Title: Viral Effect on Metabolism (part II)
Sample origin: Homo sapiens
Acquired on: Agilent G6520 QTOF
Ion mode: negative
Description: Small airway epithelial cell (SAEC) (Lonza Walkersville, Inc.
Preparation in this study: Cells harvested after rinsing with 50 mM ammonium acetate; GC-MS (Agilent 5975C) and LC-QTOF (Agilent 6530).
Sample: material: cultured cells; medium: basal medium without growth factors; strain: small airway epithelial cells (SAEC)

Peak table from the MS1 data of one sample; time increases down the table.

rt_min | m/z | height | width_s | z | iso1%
32.45 | 235.046 | 1.2e3 | 16 | - | -
32.46 | 271.025 | 2.1e3 | 11 | - | -
32.46 | 196.995 | 1.4e3 | 16 | - | -
32.46 | 301.070 | 1.1e3 | 14 | - | -
32.48 | 365.253 | 1.3e3 | 10 | - | -
32.50 | 263.104 | 1.4e3 | 10 | - | -
32.50 | 383.117 | 1.2e3 | 27 | - | -
32.51 | 145.033 | 1.0e3 | 31 | - | -
32.56 | 344.997 | 1.4e3 | 17 | - | -
32.56 | 250.033 | 1.1e3 | 42 | - | -
32.56 | 352.084 | 1.0e3 | 9 | - | -
32.61 | 344.987 | 1.5e3 | 8 | - | -
32.61 | 365.262 | 1.2e3 | 20 | - | -
32.61 | 196.998 | 1.1e3 | 15 | - | -
32.63 | 352.856 | 1.2e3 | 88 | - | -
32.63 | 423.095 | 1.0e3 | 28 | - | -
32.65 | 366.052 | 1.4e3 | 233 | - | -
32.65 | 286.047 | 1.3e3 | 38 | - | -
32.70 | 287.102 | 1.4e3 | 19 | - | -
32.71 | 269.246 | 1.3e3 | 19 | - | -
32.73 | 352.038 | 1.9e3 | 71 | - | -
32.73 | 210.927 | 1.2e3 | 13 | - | -
32.75 | 210.925 | 1.2e3 | 11 | - | -
32.76 | 291.100 | 1.8e3 | 51 | - | -
32.76 | 461.290 | 1.4e3 | 21 | - | -
32.76 | 365.256 | 1.2e3 | 20 | - | -
32.76 | 326.019 | 1.0e3 | 13 | - | -
32.76 | 235.045 | 1.0e3 | 14 | - | -
32.76 | 277.051 | 1.0e3 | 31 | - | -
32.78 | 263.042 | 2.6e3 | 41 | - | -
32.80 | 271.024 | 1.9e3 | 17 | - | -
32.80 | 383.121 | 1.1e3 | 38 | - | -
32.80 | 261.126 | 1.1e3 | 46 | - | -
32.83 | 194.939 | 2.1e3 | 174 | - | -
32.83 | 132.012 | 1.1e3 | 142 | - | -
32.86 | 263.103 | 1.2e3 | 8 | - | -
32.88 | 366.052 | 1.4e3 | 25 | - | -
32.91 | 434.291 | 1.1e3 | 5 | - | -
32.93 | 344.991 | 1.4e3 | 29 | - | -
32.93 | 210.922 | 1.2e3 | 17 | - | -
32.95 | 237.089 | 1.1e3 | 8 | - | -
32.96 | 208.937 | 1.5e3 | 7 | - | -
32.98 | 459.309 | 1.1e3 | 29 | - | -
33.00 | 271.026 | 2.1e3 | 12 | 1 | 25
33.00 | 461.295 | 1.1e3 | 10 | - | -
33.00 | 289.122 | 1.1e3 | 16 | - | -
33.01 | 194.056 | 1.4e3 | 66 | - | -
33.05 | 293.177 | 1.3e3 | 108 | - | -
33.06 | 257.046 | 1.1e3 | 27 | - | -
33.08 | 156.950 | 1.2e3 | 20 | - | -
33.08 | 388.814 | 1.0e3 | 105 | - | -
33.10 | 186.974 | 1.6e3 | 68 | - | -
33.10 | 347.011 | 1.2e3 | 57 | - | -
33.10 | 361.189 | 1.1e3 | 68 | - | -
33.10 | 235.042 | 1.1e3 | 6 | - | -
33.11 | 194.058 | 1.1e3 | 5 | - | -
33.15 | 262.076 | 1.5e3 | 10 | - | -
33.15 | 352.089 | 1.1e3 | 33 | - | -
33.16 | 287.101 | 1.3e3 | 46 | - | -
33.16 | 261.126 | 1.1e3 | 76 | - | -
33.18 | 188.938 | 1.2e3 | 10 | - | -
33.20 | 269.044 | 1.8e3 | 223 | - | -
33.20 | 145.032 | 1.1e3 | 26 | - | -
33.23 | 372.109 | 1.3e3 | 72 | - | -
33.23 | 210.927 | 1.1e3 | 8 | - | -
33.25 | 271.023 | 1.8e3 | 30 | - | -
33.25 | 119.136 | 1.2e3 | 8 | - | -
33.26 | 461.290 | 1.1e3 | 40 | - | -
33.28 | 365.260 | 1.5e3 | 27 | - | -
33.28 | 286.046 | 1.3e3 | 7 | - | -
33.31 | 301.072 | 1.1e3 | 59 | - | -
33.36 | 263.101 | 1.3e3 | 9 | - | -
33.38 | 307.012 | 2.0e3 | 70 | - | -
33.38 | 434.286 | 1.1e3 | 36 | - | -
33.40 | 265.030 | 1.2e3 | 15 | - | -
33.41 | 344.988 | 1.3e3 | 12 | - | -
33.41 | 383.121 | 1.2e3 | 6 | - | -
33.43 | 330.983 | 2.9e3 | 100 | - | -
33.43 | 258.921 | 1.6e3 | 172 | - | -
33.43 | 286.049 | 1.4e3 | 10 | - | -
33.43 | 156.953 | 1.3e3 | 16 | - | -
33.45 | 194.985 | 1.4e3 | 36 | - | -
33.45 | 293.180 | 1.3e3 | 9 | - | -
33.46 | 210.924 | 1.4e3 | 70 | - | -
33.46 | 276.052 | 1.1e3 | 17 | - | -
33.48 | 423.096 | 1.1e3 | 26 | - | -
33.50 | 248.052 | 2.5e3 | 111 | - | -
33.50 | 397.136 | 1.1e3 | 99 | - | -
33.53 | 208.937 | 1.8e3 | 8 | - | -
33.55 | 316.063 | 1.2e3 | 52 | - | -
33.56 | 263.100 | 1.5e3 | 12 | - | -
33.56 | 191.021 | 1.2e3 | 38 | - | -
33.58 | 318.148 | 1.6e3 | 122 | - | -
33.60 | 263.041 | 2.5e3 | 16 | 1 | 20
33.60 | 984.989 | 1.4e3 | 10 | - | -
33.60 | 418.250 | 1.0e3 | 50 | - | -
33.61 | 365.259 | 1.3e3 | 14 | - | -
33.63 | 347.011 | 1.5e3 | 15 | - | -
33.66 | 194.056 | 1.4e3 | 65 | - | -
33.68 | 263.044 | 2.3e3 | 10 | - | -
